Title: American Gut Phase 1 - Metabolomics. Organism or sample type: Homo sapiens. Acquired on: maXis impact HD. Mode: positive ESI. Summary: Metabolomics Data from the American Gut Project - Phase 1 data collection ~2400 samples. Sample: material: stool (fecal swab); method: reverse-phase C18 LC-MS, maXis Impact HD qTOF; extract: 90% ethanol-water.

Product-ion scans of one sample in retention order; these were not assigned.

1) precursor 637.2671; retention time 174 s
mz:89.0593 I:166
mz:142.8563 I:134
mz:263.1478 I:197
mz:329.1500 I:447
mz:428.1492 I:134
mz:482.1837 I:180
mz:521.2605 I:426
mz:528.1265 I:148
mz:579.2552 I:1042
mz:580.2640 I:409
mz:581.2717 I:141
mz:586.3632 I:155
mz:634.3286 I:240
mz:637.2673 I:10000

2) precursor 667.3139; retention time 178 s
mz:81.0325 I:961
mz:95.0455 I:865
mz:129.0711 I:1173
mz:143.0676 I:731
mz:155.0786 I:1019
mz:387.3704 I:923
mz:459.2865 I:1000
mz:609.3036 I:1615
mz:610.3060 I:1135
mz:610.3644 I:789
mz:632.3624 I:807
mz:665.2567 I:1520
mz:665.3192 I:1289
mz:667.3118 I:10000

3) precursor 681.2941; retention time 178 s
mz:103.0356 I:291
mz:125.0579 I:150
mz:126.0916 I:183
mz:133.0847 I:156
mz:147.1188 I:192
mz:177.0931 I:147
mz:184.1162 I:192
mz:329.1426 I:213
mz:565.2789 I:401
mz:623.2887 I:1663
mz:624.2856 I:300
mz:660.2828 I:147
mz:678.3381 I:153
mz:681.2955 I:10000

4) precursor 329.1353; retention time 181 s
mz:89.0584 I:451
mz:103.0375 I:767
mz:144.0746 I:577
mz:151.0260 I:505
mz:151.0696 I:695
mz:168.0540 I:1741
mz:177.0579 I:532
mz:203.0744 I:992
mz:225.0851 I:812
mz:243.1676 I:442
mz:247.0961 I:667
mz:251.0793 I:460
mz:269.1123 I:514
mz:329.1353 I:10000

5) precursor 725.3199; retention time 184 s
mz:81.0325 I:1127
mz:103.0360 I:794
mz:133.0616 I:397
mz:135.0795 I:446
mz:136.0750 I:461
mz:147.0665 I:361
mz:153.0900 I:482
mz:239.1254 I:397
mz:324.2038 I:496
mz:609.3105 I:475
mz:667.3105 I:1771
mz:668.3216 I:361
mz:723.2719 I:1056
mz:725.3201 I:10000

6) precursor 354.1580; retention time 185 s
mz:87.0424 I:159
mz:91.0524 I:148
mz:103.0390 I:274
mz:138.0906 I:151
mz:147.0632 I:132
mz:151.0667 I:182
mz:178.0852 I:140
mz:195.0942 I:148
mz:207.1167 I:213
mz:244.1419 I:140
mz:322.1075 I:126
mz:325.1585 I:148
mz:352.1562 I:151
mz:354.1576 I:10000

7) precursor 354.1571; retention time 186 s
mz:89.0580 I:153
mz:96.0796 I:144
mz:103.0356 I:243
mz:104.0377 I:149
mz:179.0549 I:162
mz:182.0613 I:158
mz:186.9526 I:153
mz:189.1020 I:144
mz:272.1423 I:144
mz:313.8648 I:153
mz:314.1542 I:158
mz:335.1084 I:158
mz:335.1959 I:149
mz:354.1567 I:10000

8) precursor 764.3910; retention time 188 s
mz:81.0314 I:2019
mz:103.0386 I:2900
mz:123.0794 I:2297
mz:131.0877 I:2181
mz:133.0947 I:1647
mz:149.0983 I:1577
mz:161.1011 I:1718
mz:177.0931 I:1671
mz:185.1299 I:1671
mz:219.1434 I:1694
mz:287.1700 I:1484
mz:711.3518 I:2529
mz:748.3673 I:1438
mz:764.3967 I:10000

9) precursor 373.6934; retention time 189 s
mz:89.0581 I:2290
mz:103.0373 I:10000
mz:103.0723 I:2290
mz:133.0849 I:3732
mz:151.0662 I:3644
mz:168.0532 I:2665
mz:173.0755 I:3142
mz:195.0893 I:3486
mz:203.0708 I:2436
mz:217.1053 I:3860
mz:239.1217 I:3531
mz:247.1034 I:2147
mz:261.1399 I:3443
mz:283.1481 I:2594

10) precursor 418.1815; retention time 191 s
mz:103.0369 I:2153
mz:103.0769 I:833
mz:133.0824 I:677
mz:177.1137 I:903
mz:206.1017 I:798
mz:217.1035 I:989
mz:239.1152 I:764
mz:243.1316 I:695
mz:263.9240 I:1042
mz:281.1312 I:903
mz:285.1705 I:851
mz:389.1708 I:886
mz:408.6888 I:642
mz:418.1801 I:10000

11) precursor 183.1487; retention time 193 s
mz:85.0617 I:219
mz:97.9663 I:526
mz:113.9608 I:769
mz:115.9835 I:219
mz:117.9772 I:219
mz:141.9586 I:599
mz:156.1370 I:10000
mz:157.1371 I:267
mz:159.9663 I:1085
mz:163.0620 I:219
mz:164.0683 I:1506
mz:165.0528 I:227
mz:177.9584 I:227
mz:183.1467 I:6885

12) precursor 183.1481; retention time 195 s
mz:85.0659 I:417
mz:108.0788 I:435
mz:113.9603 I:1340
mz:114.9652 I:381
mz:125.0924 I:381
mz:136.0796 I:688
mz:141.9563 I:1740
mz:156.1383 I:10000
mz:160.9690 I:417
mz:164.0712 I:1105
mz:164.1025 I:598
mz:177.9815 I:562
mz:179.1087 I:1377
mz:183.1465 I:5161

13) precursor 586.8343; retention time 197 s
mz:89.0577 I:6616
mz:133.0839 I:5776
mz:143.0703 I:1224
mz:177.1106 I:3843
mz:261.1203 I:1262
mz:305.1559 I:1951
mz:331.1793 I:1530
mz:349.1801 I:2428
mz:393.2091 I:1492
mz:567.3272 I:1931
mz:567.8347 I:1434
mz:578.3222 I:10000
mz:578.8265 I:6079
mz:579.3325 I:2524

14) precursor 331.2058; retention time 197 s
mz:110.0574 I:399
mz:122.0480 I:426
mz:124.0742 I:389
mz:138.0528 I:399
mz:144.0771 I:308
mz:188.0708 I:435
mz:190.0845 I:906
mz:191.0788 I:1305
mz:201.0883 I:344
mz:312.6729 I:444
mz:325.1357 I:335
mz:329.1570 I:399
mz:329.1967 I:770
mz:331.2099 I:10000

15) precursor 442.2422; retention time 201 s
mz:87.0427 I:2896
mz:89.0592 I:3037
mz:102.0662 I:1410
mz:103.0376 I:10000
mz:103.0734 I:2197
mz:124.0824 I:1326
mz:131.0692 I:1947
mz:133.0858 I:3196
mz:146.0932 I:1653
mz:147.0613 I:1775
mz:175.0966 I:1127
mz:177.1115 I:1467
mz:228.1262 I:1019
mz:250.1435 I:1326

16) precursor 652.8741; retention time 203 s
mz:89.0585 I:4155
mz:133.0847 I:4790
mz:177.1102 I:2812
mz:349.1873 I:1272
mz:481.2591 I:1004
mz:633.3710 I:1732
mz:641.8813 I:2040
mz:642.3892 I:1458
mz:644.3613 I:10000
mz:644.8642 I:2966
mz:645.3661 I:2354
mz:650.4002 I:1004
mz:650.8954 I:1030
mz:652.8748 I:4387

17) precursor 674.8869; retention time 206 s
mz:89.0584 I:9053
mz:133.0854 I:6123
mz:177.1113 I:5239
mz:261.1310 I:1373
mz:341.1505 I:2866
mz:349.1831 I:1428
mz:393.2096 I:2467
mz:481.2617 I:1567
mz:663.8958 I:3887
mz:664.4043 I:2615
mz:666.3759 I:10000
mz:666.8776 I:5547
mz:667.3792 I:1327
mz:674.8835 I:7441

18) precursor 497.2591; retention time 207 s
mz:89.0582 I:2297
mz:103.0376 I:10000
mz:133.0839 I:2581
mz:147.0637 I:1599
mz:151.0648 I:1906
mz:173.0789 I:2479
mz:177.1128 I:1221
mz:195.0927 I:1068
mz:217.1047 I:2240
mz:235.1180 I:1403
mz:239.1186 I:1617
mz:261.1316 I:1049
mz:279.1440 I:881
mz:495.2529 I:905

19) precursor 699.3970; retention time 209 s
mz:81.0333 I:1624
mz:87.0429 I:1721
mz:89.0586 I:6846
mz:133.0849 I:10000
mz:177.1112 I:4662
mz:239.1520 I:1402
mz:305.1542 I:1354
mz:419.2306 I:1316
mz:437.2368 I:1673
mz:688.3898 I:5578
mz:688.8907 I:3955
mz:696.3780 I:2940
mz:696.8995 I:4014
mz:697.3748 I:3715

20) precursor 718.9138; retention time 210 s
mz:87.0430 I:2399
mz:89.0584 I:9062
mz:133.0846 I:10000
mz:177.1115 I:5479
mz:221.1378 I:1547
mz:393.2125 I:1954
mz:437.2340 I:2637
mz:707.9236 I:5298
mz:708.4265 I:3311
mz:710.4052 I:9531
mz:710.9056 I:5518
mz:711.4076 I:2673
mz:716.4275 I:2830
mz:718.9120 I:9414

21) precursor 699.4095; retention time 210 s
mz:87.0429 I:1685
mz:89.0584 I:8096
mz:133.0847 I:8145
mz:155.0711 I:1558
mz:177.1114 I:3279
mz:283.1728 I:1205
mz:287.1494 I:1295
mz:371.2288 I:1268
mz:437.2307 I:1395
mz:639.3502 I:1232
mz:688.3852 I:1340
mz:696.8926 I:2473
mz:697.3625 I:10000
mz:697.8942 I:1539

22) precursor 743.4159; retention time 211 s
mz:89.0584 I:1799
mz:133.0847 I:1860
mz:177.1127 I:1092
mz:305.1535 I:563
mz:437.2379 I:479
mz:481.2591 I:883
mz:525.2867 I:455
mz:732.4178 I:2075
mz:732.9126 I:1479
mz:733.4105 I:620
mz:740.3962 I:1321
mz:740.9279 I:3298
mz:741.4177 I:1901
mz:743.4067 I:10000

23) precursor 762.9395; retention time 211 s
mz:89.0589 I:6182
mz:133.0850 I:8467
mz:149.0950 I:3091
mz:151.0779 I:2479
mz:203.1115 I:2423
mz:249.1509 I:2423
mz:331.1810 I:3455
mz:525.2850 I:3315
mz:751.9525 I:2563
mz:752.4484 I:3176
mz:754.4247 I:9302
mz:754.9233 I:3928
mz:755.4362 I:3372
mz:762.9374 I:10000

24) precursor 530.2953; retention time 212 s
mz:87.0421 I:1722
mz:89.0594 I:4624
mz:103.0376 I:10000
mz:103.0749 I:1652
mz:124.0796 I:2573
mz:133.0849 I:6050
mz:147.0643 I:1331
mz:168.1077 I:1991
mz:175.0956 I:1092
mz:177.1114 I:2102
mz:221.1374 I:1494
mz:228.1275 I:1530
mz:235.1177 I:1431
mz:250.1410 I:1349

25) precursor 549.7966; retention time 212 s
mz:87.0419 I:1937
mz:89.0606 I:4565
mz:103.0389 I:10000
mz:133.0840 I:5596
mz:177.1096 I:2917
mz:195.0943 I:2089
mz:217.1048 I:3081
mz:239.1241 I:2452
mz:261.1313 I:2151
mz:523.2798 I:2440
mz:541.2928 I:1812
mz:541.7876 I:1887
mz:547.3096 I:2378
mz:549.8008 I:7422

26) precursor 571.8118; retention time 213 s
mz:87.0429 I:1385
mz:89.0585 I:2500
mz:103.0377 I:7246
mz:133.0842 I:4429
mz:147.0649 I:1487
mz:177.1106 I:1188
mz:217.1054 I:1503
mz:261.1335 I:1620
mz:305.1586 I:1200
mz:560.8243 I:1107
mz:563.2957 I:2029
mz:569.3323 I:1859
mz:569.8433 I:1071
mz:571.8114 I:10000

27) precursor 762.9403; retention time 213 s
mz:89.0583 I:7241
mz:131.0848 I:1813
mz:133.0849 I:6299
mz:177.1116 I:3433
mz:393.2072 I:1620
mz:525.2913 I:1802
mz:743.4308 I:1823
mz:751.9476 I:2920
mz:752.4545 I:2367
mz:754.4324 I:3518
mz:754.9219 I:3081
mz:760.4659 I:3071
mz:760.9601 I:2517
mz:762.9435 I:10000

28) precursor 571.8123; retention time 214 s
mz:89.0582 I:1952
mz:103.0375 I:7339
mz:133.0837 I:3225
mz:147.0649 I:2141
mz:177.1097 I:1371
mz:207.1216 I:1390
mz:235.1161 I:2017
mz:261.1302 I:1613
mz:283.1476 I:1958
mz:563.2994 I:2336
mz:563.7977 I:1763
mz:569.3347 I:2930
mz:569.8374 I:2017
mz:571.8121 I:10000

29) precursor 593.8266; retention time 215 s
mz:89.0580 I:2783
mz:103.0374 I:10000
mz:133.0859 I:3977
mz:147.0639 I:1628
mz:151.0634 I:1582
mz:177.1110 I:4043
mz:193.0482 I:3315
mz:235.1159 I:1809
mz:239.1189 I:1505
mz:261.1273 I:1696
mz:585.3111 I:1505
mz:591.3633 I:2377
mz:591.8520 I:1704
mz:593.8229 I:8657

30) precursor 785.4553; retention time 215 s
mz:89.0592 I:9558
mz:133.0847 I:6822
mz:177.1093 I:1854
mz:375.2039 I:1957
mz:437.2423 I:1898
mz:569.3217 I:1824
mz:773.9551 I:2294
mz:774.4718 I:2001
mz:774.9742 I:1780
mz:776.4376 I:6411
mz:776.9589 I:4044
mz:782.4783 I:2118
mz:782.9801 I:3426
mz:785.4467 I:10000

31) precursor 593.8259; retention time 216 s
mz:89.0581 I:1488
mz:103.0376 I:5132
mz:133.0845 I:1863
mz:151.0656 I:1015
mz:177.1140 I:1273
mz:207.1190 I:1062
mz:217.1045 I:1335
mz:221.1401 I:1037
mz:235.1148 I:950
mz:283.1441 I:1004
mz:585.3132 I:1545
mz:591.3450 I:3220
mz:591.8491 I:1532
mz:593.8253 I:10000

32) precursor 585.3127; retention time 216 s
mz:87.0423 I:1624
mz:89.0584 I:3149
mz:103.0377 I:10000
mz:131.0692 I:1227
mz:133.0847 I:3157
mz:147.0650 I:2754
mz:173.0804 I:1510
mz:177.1115 I:2754
mz:191.0928 I:1309
mz:195.0939 I:1548
mz:235.1165 I:1293
mz:239.1207 I:2026
mz:261.1341 I:2102
mz:283.1441 I:1483

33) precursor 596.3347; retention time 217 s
mz:87.0426 I:2551
mz:89.0582 I:3171
mz:103.0378 I:10000
mz:103.0739 I:1992
mz:133.0844 I:4961
mz:147.0627 I:2168
mz:177.1105 I:2080
mz:191.0894 I:2186
mz:221.1360 I:1390
mz:235.1167 I:1555
mz:250.1406 I:1626
mz:272.1503 I:1284
mz:593.8276 I:3171
mz:594.3261 I:1786

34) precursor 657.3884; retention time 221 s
mz:87.0416 I:1886
mz:89.0583 I:6514
mz:103.0384 I:10000
mz:133.0843 I:6294
mz:146.0925 I:1616
mz:151.0665 I:1632
mz:163.0963 I:1616
mz:177.1110 I:2710
mz:207.1211 I:2664
mz:243.1501 I:1902
mz:649.3663 I:1600
mz:655.3464 I:4722
mz:655.8597 I:1648
mz:657.3868 I:7544

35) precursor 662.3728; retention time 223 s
mz:87.0428 I:2517
mz:89.0581 I:3159
mz:103.0372 I:10000
mz:133.0842 I:5376
mz:147.0648 I:1625
mz:168.1058 I:1092
mz:177.1107 I:3875
mz:191.0908 I:1700
mz:221.1392 I:1133
mz:235.1171 I:2949
mz:250.1415 I:2150
mz:659.8624 I:6699
mz:660.3660 I:4409
mz:660.8659 I:2058

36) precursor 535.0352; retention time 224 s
mz:89.0582 I:1437
mz:103.0372 I:1466
mz:183.9513 I:3372
mz:188.0732 I:4048
mz:195.0916 I:2229
mz:225.0974 I:1495
mz:300.9923 I:1525
mz:301.9791 I:1788
mz:302.9879 I:10000
mz:303.9914 I:2405
mz:319.9905 I:1847
mz:348.9775 I:3547
mz:349.9776 I:1847
mz:535.0350 I:6011

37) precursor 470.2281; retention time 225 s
mz:89.0599 I:2238
mz:102.0663 I:586
mz:103.0366 I:1570
mz:124.0787 I:789
mz:131.0721 I:634
mz:133.0853 I:2783
mz:146.0937 I:916
mz:151.0675 I:1017
mz:217.1046 I:687
mz:226.1095 I:660
mz:345.1438 I:10000
mz:346.1476 I:2170
mz:468.3106 I:667
mz:470.2238 I:4116

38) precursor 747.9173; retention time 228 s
mz:89.0592 I:2662
mz:95.0484 I:2129
mz:103.0372 I:7299
mz:131.0735 I:2168
mz:133.0849 I:10000
mz:177.1158 I:2243
mz:185.0943 I:2966
mz:195.0892 I:2890
mz:212.1301 I:3422
mz:289.1619 I:2091
mz:745.4373 I:7569
mz:745.9442 I:3803
mz:746.4030 I:3004
mz:747.9225 I:6958

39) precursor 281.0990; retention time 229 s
mz:95.0860 I:844
mz:109.0609 I:714
mz:124.0709 I:844
mz:131.0772 I:746
mz:148.0762 I:1006
mz:152.0683 I:746
mz:158.0716 I:746
mz:179.1021 I:1039
mz:222.0623 I:1234
mz:230.2820 I:682
mz:255.1128 I:844
mz:261.1720 I:746
mz:279.0835 I:746
mz:281.0975 I:10000

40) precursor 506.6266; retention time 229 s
mz:89.0579 I:4861
mz:102.0671 I:2366
mz:103.0384 I:10000
mz:103.0735 I:4473
mz:133.0838 I:9141
mz:155.0960 I:2517
mz:173.0779 I:2795
mz:175.1007 I:2473
mz:177.0789 I:1484
mz:177.1090 I:1570
mz:195.0917 I:2000
mz:217.1046 I:3569
mz:221.1414 I:1677
mz:235.1143 I:1699

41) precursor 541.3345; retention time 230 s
mz:87.0424 I:2629
mz:89.0594 I:7285
mz:102.0660 I:3008
mz:124.0833 I:2354
mz:131.0679 I:2389
mz:133.0853 I:10000
mz:144.0765 I:1615
mz:146.0910 I:1907
mz:151.0631 I:2045
mz:177.1121 I:5273
mz:195.0931 I:1564
mz:221.1395 I:2440
mz:232.1297 I:1564
mz:243.1500 I:1736

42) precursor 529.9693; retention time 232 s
mz:87.0420 I:1351
mz:89.0595 I:6875
mz:102.0671 I:1853
mz:103.0375 I:10000
mz:124.0798 I:5581
mz:133.0843 I:5771
mz:146.0930 I:3167
mz:151.0652 I:1255
mz:173.0804 I:1294
mz:177.1120 I:4150
mz:191.0863 I:1255
mz:199.1227 I:1274
mz:217.1059 I:1274
mz:527.2432 I:2355

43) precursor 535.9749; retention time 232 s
mz:89.0594 I:6641
mz:103.0372 I:10000
mz:124.0787 I:3208
mz:133.0851 I:3738
mz:147.0650 I:5806
mz:151.0662 I:3408
mz:173.0788 I:3308
mz:177.1097 I:3232
mz:191.0913 I:1995
mz:199.1251 I:1945
mz:207.1242 I:2122
mz:217.1041 I:2500
mz:221.1359 I:1995
mz:265.1623 I:2222

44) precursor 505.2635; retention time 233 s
mz:133.0839 I:620
mz:148.0576 I:374
mz:166.0879 I:409
mz:168.1084 I:444
mz:236.1310 I:608
mz:243.1470 I:374
mz:280.1097 I:573
mz:320.0999 I:374
mz:323.1718 I:409
mz:447.2651 I:386
mz:451.1538 I:398
mz:485.2390 I:421
mz:502.2711 I:433
mz:505.2596 I:10000

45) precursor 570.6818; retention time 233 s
mz:80.0542 I:2323
mz:89.0577 I:6699
mz:102.0690 I:2524
mz:103.0391 I:6567
mz:133.0853 I:10000
mz:155.0962 I:2390
mz:177.1112 I:5488
mz:188.1028 I:2661
mz:199.1238 I:3804
mz:232.1304 I:4275
mz:254.1424 I:2222
mz:256.1712 I:2896
mz:270.8370 I:2727
mz:567.6285 I:3267

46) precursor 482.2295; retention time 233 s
mz:152.0691 I:504
mz:211.1227 I:791
mz:269.1281 I:607
mz:270.1372 I:588
mz:271.1414 I:1567
mz:299.1384 I:946
mz:300.1431 I:527
mz:330.1562 I:649
mz:331.1627 I:1478
mz:358.1505 I:2095
mz:359.1603 I:10000
mz:360.1579 I:1625
mz:466.2658 I:537
mz:482.2270 I:8921

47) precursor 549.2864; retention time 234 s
mz:80.0537 I:564
mz:87.0430 I:747
mz:89.0583 I:1605
mz:103.0370 I:2893
mz:124.0828 I:612
mz:131.0692 I:533
mz:133.0851 I:1439
mz:146.0926 I:493
mz:177.1089 I:1152
mz:195.0953 I:922
mz:250.1520 I:723
mz:491.2898 I:1065
mz:546.3403 I:723
mz:549.2857 I:10000

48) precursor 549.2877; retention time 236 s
mz:89.0583 I:556
mz:103.0372 I:977
mz:104.1105 I:445
mz:109.0691 I:457
mz:133.0853 I:977
mz:221.1336 I:668
mz:453.3318 I:445
mz:471.2297 I:470
mz:491.2765 I:816
mz:498.9265 I:457
mz:532.2797 I:618
mz:547.2111 I:569
mz:547.2811 I:445
mz:549.2860 I:10000

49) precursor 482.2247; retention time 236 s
mz:211.1218 I:792
mz:225.1013 I:1165
mz:269.1328 I:1044
mz:271.1432 I:4478
mz:299.1404 I:1116
mz:330.1551 I:1080
mz:331.1657 I:1249
mz:332.1679 I:1249
mz:358.1513 I:6831
mz:359.1615 I:7993
mz:360.1664 I:1537
mz:361.1625 I:840
mz:480.2213 I:1224
mz:482.2295 I:10000

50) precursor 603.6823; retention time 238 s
mz:89.0594 I:6240
mz:103.0376 I:4426
mz:133.0858 I:5547
mz:140.0714 I:2346
mz:177.1098 I:4026
mz:180.1007 I:10000
mz:235.1201 I:2080
mz:243.1559 I:2373
mz:257.1321 I:7998
mz:257.1670 I:2053
mz:273.1577 I:1840
mz:303.1338 I:9038
mz:306.1606 I:1787
mz:482.2356 I:1893

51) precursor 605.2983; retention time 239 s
mz:87.0418 I:1343
mz:103.0386 I:1825
mz:124.0780 I:1704
mz:133.0852 I:3423
mz:164.0684 I:1538
mz:180.1022 I:6982
mz:257.1276 I:3953
mz:285.1270 I:2112
mz:303.1310 I:3831
mz:303.1682 I:2700
mz:304.1342 I:2006
mz:482.2278 I:1915
mz:484.2477 I:2233
mz:605.2944 I:10000

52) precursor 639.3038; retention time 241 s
mz:89.0577 I:2054
mz:103.0390 I:1976
mz:126.0977 I:1213
mz:133.0858 I:3582
mz:199.1211 I:1292
mz:255.1169 I:1409
mz:301.1545 I:6104
mz:302.1537 I:2054
mz:303.1699 I:1605
mz:329.1489 I:4070
mz:429.1779 I:3347
mz:431.1836 I:1879
mz:637.3378 I:1703
mz:639.2981 I:10000

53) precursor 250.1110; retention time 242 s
mz:79.0514 I:699
mz:125.0539 I:385
mz:134.0495 I:626
mz:137.0712 I:482
mz:141.0204 I:867
mz:149.9974 I:410
mz:182.0491 I:7061
mz:189.0049 I:795
mz:194.0520 I:1205
mz:203.1485 I:626
mz:203.9387 I:723
mz:205.0985 I:530
mz:206.1891 I:602
mz:250.1100 I:10000

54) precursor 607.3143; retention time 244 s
mz:180.1027 I:10000
mz:181.1039 I:1306
mz:271.1462 I:1256
mz:289.1608 I:2563
mz:291.1680 I:1835
mz:303.1679 I:7939
mz:304.1736 I:1558
mz:305.1470 I:2991
mz:348.1927 I:1130
mz:480.2083 I:1783
mz:590.2297 I:1306
mz:604.3232 I:1156
mz:605.2971 I:3342
mz:607.3183 I:5249

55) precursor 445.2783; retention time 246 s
mz:196.8158 I:1055
mz:199.0983 I:950
mz:239.0581 I:1108
mz:243.0710 I:1003
mz:297.1499 I:950
mz:301.1468 I:976
mz:375.9724 I:1003
mz:376.1374 I:1161
mz:410.2962 I:950
mz:428.3129 I:8257
mz:429.3220 I:2322
mz:435.2082 I:950
mz:443.2979 I:1029
mz:445.2742 I:10000

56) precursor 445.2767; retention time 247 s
mz:122.0710 I:695
mz:149.1284 I:736
mz:172.1154 I:654
mz:209.1187 I:695
mz:258.1414 I:695
mz:287.1900 I:798
mz:296.8091 I:859
mz:391.1551 I:675
mz:426.3037 I:695
mz:428.3191 I:3230
mz:430.2431 I:675
mz:432.1808 I:1309
mz:435.6898 I:920
mz:445.2789 I:10000

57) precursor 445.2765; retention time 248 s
mz:122.9130 I:764
mz:124.0731 I:741
mz:175.1282 I:741
mz:186.1392 I:764
mz:233.1803 I:810
mz:257.1155 I:856
mz:260.1001 I:764
mz:332.8988 I:926
mz:361.1661 I:926
mz:371.8544 I:926
mz:428.2437 I:1111
mz:428.3120 I:764
mz:443.2022 I:856
mz:445.2754 I:10000

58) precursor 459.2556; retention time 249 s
mz:165.0677 I:837
mz:166.0842 I:646
mz:171.0871 I:608
mz:171.1146 I:779
mz:216.1158 I:742
mz:231.1064 I:760
mz:284.0971 I:646
mz:304.1490 I:627
mz:339.0796 I:837
mz:387.2346 I:4316
mz:388.2372 I:817
mz:389.2598 I:646
mz:457.2062 I:742
mz:459.2566 I:10000

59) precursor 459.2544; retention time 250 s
mz:131.0794 I:633
mz:162.0920 I:651
mz:199.1206 I:742
mz:273.0425 I:633
mz:316.1655 I:705
mz:367.2162 I:615
mz:387.2336 I:5752
mz:388.2396 I:1826
mz:389.2203 I:850
mz:400.2180 I:615
mz:413.6901 I:705
mz:425.1264 I:832
mz:456.2646 I:723
mz:459.2560 I:10000

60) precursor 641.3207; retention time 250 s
mz:133.0841 I:2155
mz:168.1049 I:3267
mz:177.1116 I:2559
mz:199.1208 I:1953
mz:273.1440 I:1852
mz:301.1526 I:3401
mz:302.1552 I:2122
mz:347.1428 I:1852
mz:429.1647 I:10000
mz:431.1702 I:2727
mz:516.2364 I:3030
mz:637.7875 I:1852
mz:639.2876 I:2256
mz:641.3206 I:4646

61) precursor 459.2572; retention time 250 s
mz:208.1243 I:787
mz:274.2707 I:1078
mz:287.1132 I:876
mz:298.0747 I:831
mz:302.1895 I:809
mz:387.2350 I:3977
mz:388.2434 I:854
mz:389.2550 I:1101
mz:400.2582 I:719
mz:403.2057 I:696
mz:418.8207 I:764
mz:444.3252 I:719
mz:453.7641 I:989
mz:459.2566 I:10000

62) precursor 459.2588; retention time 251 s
mz:85.0620 I:916
mz:113.0945 I:809
mz:116.0710 I:1024
mz:166.0870 I:889
mz:171.0637 I:862
mz:184.0959 I:755
mz:269.1331 I:862
mz:286.1090 I:1024
mz:293.2259 I:782
mz:346.1237 I:889
mz:386.8174 I:782
mz:387.2342 I:5229
mz:403.2607 I:782
mz:459.2573 I:10000

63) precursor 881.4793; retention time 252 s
mz:125.0596 I:3398
mz:157.0989 I:1554
mz:166.0864 I:1813
mz:187.1078 I:1650
mz:332.2217 I:1619
mz:508.2478 I:3367
mz:509.2495 I:1942
mz:575.9662 I:2136
mz:631.3093 I:4629
mz:632.3094 I:3850
mz:633.3242 I:3979
mz:634.3360 I:2007
mz:879.4711 I:8706
mz:881.4832 I:10000

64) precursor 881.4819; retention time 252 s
mz:151.0693 I:2000
mz:167.0880 I:2064
mz:342.1598 I:1968
mz:375.1953 I:2871
mz:449.2373 I:1968
mz:507.2453 I:2000
mz:508.2459 I:4128
mz:509.2477 I:2258
mz:631.3179 I:6387
mz:632.3096 I:3743
mz:633.3223 I:8452
mz:634.3299 I:5034
mz:879.4778 I:5098
mz:881.4794 I:10000

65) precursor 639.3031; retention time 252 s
mz:89.0578 I:1686
mz:146.0908 I:1602
mz:180.1059 I:1433
mz:239.1272 I:1489
mz:299.1349 I:1433
mz:301.1511 I:5337
mz:329.1483 I:1630
mz:413.1754 I:1770
mz:429.1642 I:6489
mz:430.1651 I:4326
mz:431.1836 I:2725
mz:516.2369 I:1489
mz:636.3639 I:1602
mz:639.3068 I:10000

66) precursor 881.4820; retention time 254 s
mz:151.0741 I:641
mz:185.0993 I:620
mz:343.1586 I:834
mz:376.2006 I:1048
mz:507.2357 I:887
mz:508.2409 I:3669
mz:509.2459 I:866
mz:628.3301 I:684
mz:631.3145 I:3508
mz:632.3132 I:1005
mz:633.3270 I:4075
mz:634.3486 I:1069
mz:879.4681 I:6426
mz:881.4866 I:10000

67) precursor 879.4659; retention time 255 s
mz:265.1430 I:894
mz:343.1523 I:846
mz:376.2059 I:977
mz:434.2115 I:2134
mz:506.2310 I:870
mz:507.2334 I:2062
mz:508.2428 I:5029
mz:509.2498 I:1061
mz:589.3096 I:763
mz:631.3146 I:5078
mz:632.3148 I:1288
mz:633.3246 I:4280
mz:634.3286 I:2097
mz:879.4683 I:10000

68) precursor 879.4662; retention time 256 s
mz:343.1631 I:908
mz:390.2155 I:1134
mz:434.2037 I:1030
mz:436.2238 I:558
mz:465.2396 I:614
mz:507.2349 I:2146
mz:508.2418 I:2676
mz:631.3105 I:4292
mz:632.3160 I:2070
mz:633.3306 I:3110
mz:634.3330 I:1039
mz:782.1863 I:558
mz:877.4525 I:634
mz:879.4682 I:10000

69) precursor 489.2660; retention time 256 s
mz:89.0618 I:1082
mz:133.0810 I:1451
mz:147.0579 I:1082
mz:194.1445 I:897
mz:230.1176 I:1055
mz:271.1523 I:976
mz:303.1313 I:897
mz:431.2595 I:871
mz:438.1531 I:923
mz:441.3160 I:871
mz:480.2514 I:950
mz:486.2469 I:1029
mz:487.2263 I:818
mz:489.2659 I:10000

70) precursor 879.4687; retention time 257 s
mz:375.1924 I:692
mz:390.2167 I:498
mz:434.2060 I:1055
mz:448.2170 I:692
mz:462.2464 I:490
mz:506.2355 I:869
mz:507.2340 I:1578
mz:508.2418 I:2372
mz:509.2443 I:1324
mz:629.2946 I:498
mz:631.3126 I:5088
mz:632.3165 I:1147
mz:633.3258 I:2000
mz:879.4656 I:10000

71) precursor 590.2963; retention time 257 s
mz:299.1368 I:3079
mz:333.1846 I:4407
mz:334.1905 I:914
mz:343.1640 I:1702
mz:346.1924 I:5712
mz:347.1881 I:931
mz:348.2074 I:1946
mz:392.1938 I:1252
mz:406.2107 I:3411
mz:421.2334 I:2379
mz:464.2174 I:10000
mz:465.2256 I:5577
mz:466.2317 I:6372
mz:467.2344 I:2136

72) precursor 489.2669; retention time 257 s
mz:133.0925 I:1025
mz:161.1317 I:631
mz:203.1832 I:592
mz:246.1521 I:671
mz:260.0399 I:552
mz:262.1799 I:612
mz:337.2541 I:631
mz:431.2577 I:1322
mz:440.1320 I:631
mz:446.2879 I:612
mz:450.2544 I:572
mz:471.3285 I:868
mz:482.2346 I:690
mz:489.2664 I:10000

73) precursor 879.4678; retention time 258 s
mz:123.0817 I:890
mz:434.2045 I:1947
mz:506.2348 I:2267
mz:507.2371 I:2976
mz:508.2433 I:4978
mz:509.2461 I:1544
mz:631.3118 I:8120
mz:632.3221 I:2336
mz:633.3231 I:2698
mz:634.3343 I:1683
mz:673.3145 I:890
mz:757.3960 I:1015
mz:877.4526 I:890
mz:879.4656 I:10000

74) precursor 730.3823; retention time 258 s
mz:83.0487 I:1533
mz:125.0627 I:2067
mz:301.1598 I:2666
mz:394.1831 I:1566
mz:464.2158 I:1533
mz:468.2196 I:3401
mz:469.2145 I:1666
mz:587.2890 I:3066
mz:588.3106 I:2067
mz:589.2872 I:2400
mz:594.3387 I:1600
mz:712.3721 I:1934
mz:727.4135 I:2000
mz:730.3760 I:10000

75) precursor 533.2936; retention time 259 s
mz:133.0847 I:1005
mz:155.0632 I:826
mz:186.1280 I:781
mz:194.1415 I:915
mz:210.8003 I:1094
mz:351.1736 I:938
mz:355.0843 I:737
mz:413.2581 I:893
mz:438.1989 I:848
mz:475.2393 I:781
mz:475.2793 I:1005
mz:507.4289 I:781
mz:531.2846 I:1608
mz:533.2921 I:10000

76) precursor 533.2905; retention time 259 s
mz:135.0416 I:8810
mz:227.1176 I:9524
mz:235.1405 I:8095
mz:309.2558 I:7857
mz:317.2191 I:7857
mz:410.1187 I:7857
mz:440.1957 I:8095
mz:443.3270 I:9762
mz:464.2723 I:10000
mz:482.6736 I:8333
mz:486.1006 I:8333
mz:492.2102 I:8571
mz:530.2736 I:9524
mz:531.2958 I:9524

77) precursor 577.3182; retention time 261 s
mz:133.0858 I:1180
mz:151.0981 I:858
mz:157.1059 I:858
mz:195.0802 I:965
mz:371.2219 I:1126
mz:434.2181 I:992
mz:436.1573 I:831
mz:438.1778 I:992
mz:463.2481 I:858
mz:472.1939 I:858
mz:504.1435 I:911
mz:549.8332 I:1153
mz:557.3231 I:992
mz:577.3163 I:10000

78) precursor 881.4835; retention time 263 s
mz:343.1623 I:1178
mz:375.1930 I:1214
mz:434.2061 I:1287
mz:448.2236 I:1971
mz:506.2328 I:1130
mz:507.2396 I:986
mz:508.2431 I:5024
mz:509.2496 I:1046
mz:631.3105 I:6504
mz:632.3107 I:4136
mz:633.3276 I:4963
mz:634.3271 I:1815
mz:879.4624 I:10000
mz:881.4788 I:8389

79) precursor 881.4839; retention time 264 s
mz:119.0864 I:739
mz:343.1644 I:727
mz:376.2018 I:903
mz:390.2186 I:1536
mz:448.2200 I:973
mz:506.2300 I:1114
mz:508.2411 I:2720
mz:509.2537 I:1266
mz:631.3121 I:6016
mz:632.3174 I:1958
mz:633.3267 I:2251
mz:634.3203 I:1243
mz:879.4623 I:10000
mz:881.4778 I:6050

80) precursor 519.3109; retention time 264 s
mz:87.0405 I:746
mz:155.0979 I:1108
mz:195.1171 I:837
mz:281.1642 I:724
mz:344.1418 I:746
mz:390.0939 I:860
mz:447.0894 I:1086
mz:447.2390 I:1018
mz:447.2907 I:7129
mz:448.3075 I:837
mz:472.3951 I:746
mz:509.2585 I:860
mz:517.3130 I:769
mz:519.3113 I:10000

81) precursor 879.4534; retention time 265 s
mz:239.1220 I:720
mz:283.1408 I:1074
mz:297.1653 I:734
mz:343.1663 I:1046
mz:345.1826 I:897
mz:390.2132 I:829
mz:448.2192 I:1087
mz:506.2336 I:1168
mz:507.2384 I:2445
mz:508.2451 I:2690
mz:631.3116 I:6265
mz:632.3146 I:2527
mz:633.3304 I:720
mz:879.4666 I:10000

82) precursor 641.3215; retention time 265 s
mz:221.1399 I:1136
mz:240.1345 I:1087
mz:300.1431 I:1268
mz:301.1530 I:7891
mz:302.1524 I:1268
mz:328.1451 I:1582
mz:429.1637 I:4480
mz:430.1754 I:1384
mz:431.1815 I:1829
mz:516.2351 I:10000
mz:517.2377 I:2637
mz:590.2881 I:1087
mz:639.3044 I:7793
mz:641.3176 I:6558

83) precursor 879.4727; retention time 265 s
mz:169.1063 I:778
mz:223.1360 I:889
mz:434.2025 I:820
mz:448.2242 I:1222
mz:467.2768 I:1069
mz:506.2312 I:1694
mz:507.2374 I:3098
mz:508.2449 I:3250
mz:629.2943 I:1042
mz:631.3169 I:7002
mz:632.3226 I:2375
mz:633.3043 I:944
mz:877.4574 I:1111
mz:879.4655 I:10000

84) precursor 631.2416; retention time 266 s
mz:200.0703 I:1783
mz:260.1476 I:2484
mz:271.1444 I:1465
mz:279.1628 I:1370
mz:345.1437 I:10000
mz:359.1622 I:1274
mz:361.0784 I:1975
mz:447.2950 I:1433
mz:526.3198 I:1465
mz:528.1514 I:2421
mz:544.1627 I:2866
mz:548.1694 I:1338
mz:592.3295 I:2102
mz:629.3389 I:2292

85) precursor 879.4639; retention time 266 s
mz:434.2097 I:821
mz:435.2112 I:772
mz:506.2264 I:1410
mz:507.2336 I:2108
mz:508.2429 I:907
mz:509.2447 I:772
mz:513.2789 I:784
mz:629.2952 I:858
mz:631.3135 I:4241
mz:632.3177 I:3357
mz:633.3268 I:1299
mz:634.3231 I:797
mz:877.4502 I:1826
mz:879.4653 I:10000

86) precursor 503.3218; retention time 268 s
mz:151.0865 I:804
mz:221.1372 I:735
mz:228.1222 I:713
mz:244.1509 I:942
mz:254.1372 I:851
mz:269.1942 I:897
mz:299.1255 I:735
mz:325.1825 I:804
mz:350.1864 I:828
mz:416.0540 I:851
mz:458.2394 I:713
mz:462.1525 I:735
mz:500.3305 I:735
mz:503.3172 I:10000

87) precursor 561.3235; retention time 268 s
mz:95.0749 I:898
mz:109.1026 I:694
mz:110.0701 I:653
mz:133.0828 I:714
mz:212.1364 I:673
mz:317.9399 I:735
mz:357.6776 I:673
mz:463.1551 I:694
mz:503.3150 I:1449
mz:541.2950 I:1163
mz:541.3646 I:919
mz:542.6893 I:694
mz:559.3281 I:2327
mz:561.3234 I:10000

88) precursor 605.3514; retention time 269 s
mz:148.0771 I:1229
mz:150.0533 I:1564
mz:150.0851 I:1509
mz:166.0902 I:1927
mz:168.1046 I:1760
mz:229.1302 I:1396
mz:273.1187 I:1425
mz:287.1393 I:2067
mz:289.1519 I:8379
mz:290.1620 I:1312
mz:291.1737 I:2207
mz:547.3395 I:1312
mz:603.2935 I:1368
mz:605.3546 I:10000

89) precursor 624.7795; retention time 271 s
mz:245.9367 I:257
mz:331.9522 I:201
mz:343.1641 I:978
mz:344.1692 I:273
mz:393.9701 I:286
mz:477.9896 I:228
mz:528.1483 I:307
mz:530.1460 I:219
mz:540.0058 I:544
mz:591.3176 I:1067
mz:592.3215 I:447
mz:593.3302 I:191
mz:622.0292 I:10000
mz:623.0322 I:1827

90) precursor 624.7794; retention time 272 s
mz:343.1655 I:1040
mz:344.1700 I:418
mz:393.9709 I:217
mz:413.9765 I:224
mz:477.9898 I:231
mz:528.1488 I:301
mz:530.1497 I:197
mz:540.0059 I:477
mz:558.0164 I:191
mz:591.3168 I:1193
mz:592.3215 I:403
mz:593.3325 I:309
mz:622.0287 I:10000
mz:623.0320 I:1682

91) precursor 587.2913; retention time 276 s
mz:127.0215 I:667
mz:141.1096 I:630
mz:239.1263 I:1351
mz:240.1292 I:739
mz:297.1128 I:1063
mz:299.1395 I:5874
mz:300.1442 I:1711
mz:301.1552 I:1460
mz:343.1667 I:2090
mz:417.3154 I:649
mz:465.2331 I:630
mz:584.2542 I:2883
mz:585.2818 I:1477
mz:587.2892 I:10000
